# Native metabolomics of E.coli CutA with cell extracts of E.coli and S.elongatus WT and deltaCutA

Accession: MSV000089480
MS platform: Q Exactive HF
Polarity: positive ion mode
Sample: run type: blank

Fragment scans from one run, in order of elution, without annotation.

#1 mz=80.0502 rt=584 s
#m/z  RelativeIntensity [%]
53.0030  59.8
53.9983  10.5
59.9394  4.9
80.0501  100.0

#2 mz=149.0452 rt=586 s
#m/z  RelativeIntensity [%]
57.0424  16.1
73.0471  46.5
75.0267  37.1
91.0582  100.0
93.0373  47.0
93.0706  26.1
121.0287  60.1
149.0450  54.5

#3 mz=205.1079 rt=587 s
#m/z  RelativeIntensity [%]
153.0038  7.7
155.0194  22.1
171.0141  100.0
194.0291  3.8
197.0663  20.2

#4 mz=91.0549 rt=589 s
#m/z  RelativeIntensity [%]
54.9972  5.3
57.9354  12.9
59.9310  10.8
65.0392  19.8
73.0474  7.5
88.0050  36.0
89.0024  25.3
91.0547  100.0

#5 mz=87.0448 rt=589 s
#m/z  RelativeIntensity [%]
53.0027  4.6
55.0550  6.5
56.9656  25.7
59.0500  14.8
69.0707  74.4
75.0103  3.7
84.0155  5.8
87.0448  100.0

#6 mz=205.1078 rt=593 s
#m/z  RelativeIntensity [%]
118.0671  2.5
121.0805  2.8
153.0033  8.1
155.0192  23.6
155.8586  2.2
171.0142  100.0
179.9405  2.2
194.0300  3.0
197.0659  19.4

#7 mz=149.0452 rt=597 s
#m/z  RelativeIntensity [%]
52.9433  16.6
73.0476  49.9
89.9883  18.7
91.0578  100.0
93.0370  60.8
121.0287  64.0
149.0449  67.9

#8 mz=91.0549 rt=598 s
#m/z  RelativeIntensity [%]
56.9652  4.4
57.9355  10.7
65.0394  20.3
72.9379  4.6
88.0050  40.2
89.0026  17.6
91.0547  100.0

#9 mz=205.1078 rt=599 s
#m/z  RelativeIntensity [%]
137.0087  3.3
153.0038  9.0
155.0193  24.4
171.0143  100.0
178.0354  2.6
181.0706  2.8
197.0668  18.7

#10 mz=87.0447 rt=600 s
#m/z  RelativeIntensity [%]
53.0030  4.4
55.0550  5.3
56.9656  25.4
59.0498  14.6
69.0706  74.9
87.0447  100.0

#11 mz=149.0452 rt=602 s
#m/z  RelativeIntensity [%]
73.0475  42.8
75.0267  40.0
91.0582  100.0
91.0633  17.6
93.0371  36.5
121.0286  59.9
121.0386  18.4
132.0091  19.3
149.0449  47.1

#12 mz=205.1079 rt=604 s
#m/z  RelativeIntensity [%]
149.0216  2.3
153.0038  10.2
155.0193  25.8
168.8104  2.2
171.0142  100.0
181.0715  3.8
194.0296  3.5
197.0660  17.8

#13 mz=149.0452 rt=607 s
#m/z  RelativeIntensity [%]
73.0473  36.5
75.0265  32.0
91.0582  100.0
93.0369  34.2
109.8700  15.8
121.0286  56.8
121.0389  19.3
149.0444  45.5

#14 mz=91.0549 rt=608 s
#m/z  RelativeIntensity [%]
57.9355  12.5
59.9309  5.7
65.0392  14.5
71.0883  4.4
88.0049  34.7
89.0024  24.9
91.0547  100.0

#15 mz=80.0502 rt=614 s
#m/z  RelativeIntensity [%]
53.0030  68.8
53.9982  15.6
80.0501  100.0

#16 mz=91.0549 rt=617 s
#m/z  RelativeIntensity [%]
57.9355  14.7
59.9309  4.9
65.0393  25.0
73.0471  5.9
88.0048  45.1
89.0027  29.6
91.0546  100.0

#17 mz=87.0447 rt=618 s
#m/z  RelativeIntensity [%]
53.0030  4.4
55.0551  5.9
56.9656  30.9
57.9459  3.7
59.0499  15.6
69.0706  78.3
84.0154  5.0
87.0447  100.0

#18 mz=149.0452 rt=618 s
#m/z  RelativeIntensity [%]
66.0744  15.0
73.0471  48.1
75.0270  25.2
91.0581  100.0
93.0373  35.3
121.0285  75.1
129.9659  16.2
149.0448  67.3

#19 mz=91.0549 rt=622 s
#m/z  RelativeIntensity [%]
56.9655  4.2
57.9356  16.3
59.9310  4.4
65.0392  19.2
73.0476  3.7
88.0049  25.7
89.0027  17.1
91.0547  100.0

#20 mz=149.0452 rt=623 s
#m/z  RelativeIntensity [%]
73.0474  41.0
75.0266  31.9
91.0581  100.0
93.0370  53.4
93.8598  14.3
121.0287  60.1
149.0451  40.3

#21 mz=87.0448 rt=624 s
#m/z  RelativeIntensity [%]
53.0030  6.7
55.0550  7.8
56.9656  30.9
59.0499  10.9
69.0706  74.2
87.0447  100.0

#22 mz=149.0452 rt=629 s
#m/z  RelativeIntensity [%]
73.0473  53.5
75.0267  24.0
81.0537  20.0
83.8956  21.5
91.0579  100.0
93.0370  56.7
121.0284  69.8
121.0378  18.5
134.8285  23.2
149.0449  77.6

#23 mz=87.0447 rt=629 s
#m/z  RelativeIntensity [%]
53.0030  5.3
55.0549  5.2
56.9656  21.2
58.0739  3.9
59.0500  15.1
67.0551  4.2
69.0706  62.2
84.0156  4.8
87.0447  100.0

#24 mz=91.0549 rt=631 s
#m/z  RelativeIntensity [%]
56.9656  6.6
57.9356  12.1
59.9310  9.0
65.0394  21.3
88.0049  32.0
89.0024  29.4
91.0547  100.0

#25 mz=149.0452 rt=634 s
#m/z  RelativeIntensity [%]
73.0474  62.8
75.0268  27.6
91.0584  100.0
93.0368  53.5
121.0289  85.7
121.0389  30.6
149.0452  62.8

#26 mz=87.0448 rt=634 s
#m/z  RelativeIntensity [%]
53.0030  4.3
55.0550  6.4
56.9656  22.4
59.0499  10.8
69.0706  77.2
75.0102  4.3
84.0155  6.1
87.0446  100.0

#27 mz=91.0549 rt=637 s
#m/z  RelativeIntensity [%]
57.9355  14.9
65.0395  23.8
88.0051  32.8
89.0026  29.7
91.0547  100.0

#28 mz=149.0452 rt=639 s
#m/z  RelativeIntensity [%]
73.0473  54.7
75.0265  36.3
91.0580  100.0
93.0370  41.6
121.0287  38.5
121.0395  21.1
149.0451  70.3

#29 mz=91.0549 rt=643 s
#m/z  RelativeIntensity [%]
57.9356  16.1
59.9311  7.6
65.0394  15.4
88.0048  27.1
89.0026  25.3
91.0546  100.0

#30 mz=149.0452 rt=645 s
#m/z  RelativeIntensity [%]
63.9877  23.4
73.0474  32.4
75.0269  23.8
91.0581  100.0
93.0368  34.9
121.0287  71.3
149.0450  82.1

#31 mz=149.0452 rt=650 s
#m/z  RelativeIntensity [%]
73.0477  45.5
75.0268  39.2
91.0580  100.0
93.0370  50.9
121.0289  65.4
121.0390  18.2
149.0452  67.7

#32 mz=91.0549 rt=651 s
#m/z  RelativeIntensity [%]
57.9357  12.3
59.9310  6.5
65.0394  13.9
88.0049  27.3
89.0023  23.0
91.0546  100.0

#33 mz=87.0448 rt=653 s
#m/z  RelativeIntensity [%]
55.0549  5.1
56.9656  20.6
59.0501  15.3
69.0706  69.8
84.0154  4.2
87.0447  100.0

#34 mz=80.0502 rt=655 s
#m/z  RelativeIntensity [%]
53.0030  62.3
53.9981  13.0
55.2757  4.5
80.0502  100.0

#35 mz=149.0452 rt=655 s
#m/z  RelativeIntensity [%]
65.0395  16.8
73.0473  49.4
75.0262  32.9
91.0581  100.0
93.0370  51.3
121.0286  65.4
121.0649  19.4
149.0450  52.1

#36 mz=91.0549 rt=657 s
#m/z  RelativeIntensity [%]
57.9356  12.1
59.9309  8.1
65.0394  18.8
88.0049  44.9
89.0026  24.7
89.0616  4.3
91.0546  100.0

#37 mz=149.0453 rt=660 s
#m/z  RelativeIntensity [%]
73.0476  50.3
75.0271  43.8
91.0582  100.0
93.0373  20.5
121.0289  67.6
139.8776  14.2
149.0451  60.8

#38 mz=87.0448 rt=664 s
#m/z  RelativeIntensity [%]
53.0028  3.6
55.0551  5.8
56.9656  19.4
59.0499  11.7
69.0707  82.2
84.0159  4.2
87.0447  100.0

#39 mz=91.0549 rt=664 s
#m/z  RelativeIntensity [%]
57.9357  8.4
59.9311  7.1
65.0394  22.6
82.1089  2.6
85.9378  3.1
88.0048  20.8
89.0026  16.2
91.0548  100.0

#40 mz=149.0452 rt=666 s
#m/z  RelativeIntensity [%]
70.9805  20.5
73.0475  44.9
91.0582  98.9
93.0369  37.7
111.0442  21.7
121.0291  100.0
121.0381  24.2
149.0449  68.5

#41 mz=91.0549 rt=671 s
#m/z  RelativeIntensity [%]
57.9356  13.5
59.9309  4.2
65.0394  21.4
88.0049  35.2
89.0025  21.6
91.0548  100.0

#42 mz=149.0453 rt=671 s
#m/z  RelativeIntensity [%]
61.0242  14.8
65.0393  14.9
73.0476  42.1
75.0273  20.3
77.0910  15.2
79.0548  17.3
91.0582  100.0
93.0370  31.1
117.8486  13.8
121.0289  52.0
121.0393  18.3
149.0455  64.0

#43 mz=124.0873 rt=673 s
#m/z  RelativeIntensity [%]
54.7799  5.5
56.6925  5.9
78.5393  6.2
83.0606  9.7
84.3393  6.6
114.5468  6.3
120.5105  6.5
124.0873  100.0

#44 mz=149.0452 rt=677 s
#m/z  RelativeIntensity [%]
73.0474  38.8
75.0271  36.3
89.9253  16.1
91.0580  100.0
93.0374  37.8
93.0700  16.1
105.0338  35.1
121.0287  60.0
127.1333  16.8
149.0447  51.0

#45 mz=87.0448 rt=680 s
#m/z  RelativeIntensity [%]
51.9295  3.3
56.9656  16.9
59.0499  14.7
69.0707  69.3
87.0447  100.0

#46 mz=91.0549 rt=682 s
#m/z  RelativeIntensity [%]
56.9655  4.2
57.9356  12.0
59.9309  6.5
63.9360  4.0
65.0394  14.4
88.0049  30.1
89.0027  21.4
91.0548  100.0

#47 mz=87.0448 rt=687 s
#m/z  RelativeIntensity [%]
53.0030  5.6
55.0550  5.6
56.9656  21.2
59.0498  17.8
69.0706  67.2
87.0447  100.0

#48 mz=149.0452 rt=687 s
#m/z  RelativeIntensity [%]
73.0476  42.7
75.0266  34.9
91.0581  100.0
93.0370  53.0
121.0284  68.7
121.0378  17.8
131.0498  18.1
149.0447  70.0

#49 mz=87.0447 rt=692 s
#m/z  RelativeIntensity [%]
55.0551  8.7
56.9656  18.6
59.0500  14.4
69.0706  73.2
84.0159  4.7
87.0447  100.0

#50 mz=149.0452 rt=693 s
#m/z  RelativeIntensity [%]
71.0881  17.0
73.0474  60.4
75.0271  28.1
91.0580  100.0
93.0374  47.2
107.0852  20.4
114.8712  21.8
121.0284  78.3
121.0383  17.0
149.0451  75.3

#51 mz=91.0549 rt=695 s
#m/z  RelativeIntensity [%]
57.9354  10.4
59.9309  3.9
65.0392  13.4
86.1099  3.4
88.0048  24.3
89.0024  16.0
91.0547  100.0

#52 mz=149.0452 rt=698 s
#m/z  RelativeIntensity [%]
73.0476  55.4
75.0270  21.0
91.0584  100.0
93.0374  44.8
118.0642  17.6
121.0289  75.5
149.0453  67.4

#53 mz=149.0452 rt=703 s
#m/z  RelativeIntensity [%]
73.0474  44.6
75.0268  27.5
91.0583  100.0
93.0373  42.2
121.0286  64.6
121.0662  22.1
149.0451  55.9

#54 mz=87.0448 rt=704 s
#m/z  RelativeIntensity [%]
54.9477  3.6
55.0551  9.2
56.9656  17.9
59.0499  13.0
69.0706  68.1
87.0447  100.0

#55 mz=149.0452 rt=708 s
#m/z  RelativeIntensity [%]
65.0396  17.6
73.0476  38.5
75.0271  26.2
91.0584  100.0
93.0372  53.4
121.0289  65.6
121.0395  15.2
149.0449  69.7

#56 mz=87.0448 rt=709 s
#m/z  RelativeIntensity [%]
55.0550  8.9
56.9658  17.6
59.0500  11.2
69.0706  70.2
87.0447  100.0

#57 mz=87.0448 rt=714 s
#m/z  RelativeIntensity [%]
53.0029  4.5
55.0550  4.9
56.9655  18.8
59.0498  15.2
69.0706  67.0
87.0447  100.0

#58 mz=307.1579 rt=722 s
#m/z  RelativeIntensity [%]
197.0112  19.9
198.9914  16.7
213.0064  35.8
214.9869  35.7
225.0429  12.3
227.7715  7.3
229.0020  100.0
232.9961  20.0
239.0595  10.9
241.0374  15.4
247.0127  31.2
248.9926  10.1
255.0536  9.9
257.0327  14.3

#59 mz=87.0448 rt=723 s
#m/z  RelativeIntensity [%]
55.0550  5.0
56.9656  13.4
59.0498  11.4
69.0706  68.0
84.0157  6.8
87.0447  100.0

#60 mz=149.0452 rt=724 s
#m/z  RelativeIntensity [%]
65.0394  18.8
73.0476  32.8
75.0266  28.4
91.0583  71.6
93.0373  37.8
121.0288  100.0
121.0387  23.5
121.0650  16.1
125.1066  15.0
149.0452  50.6
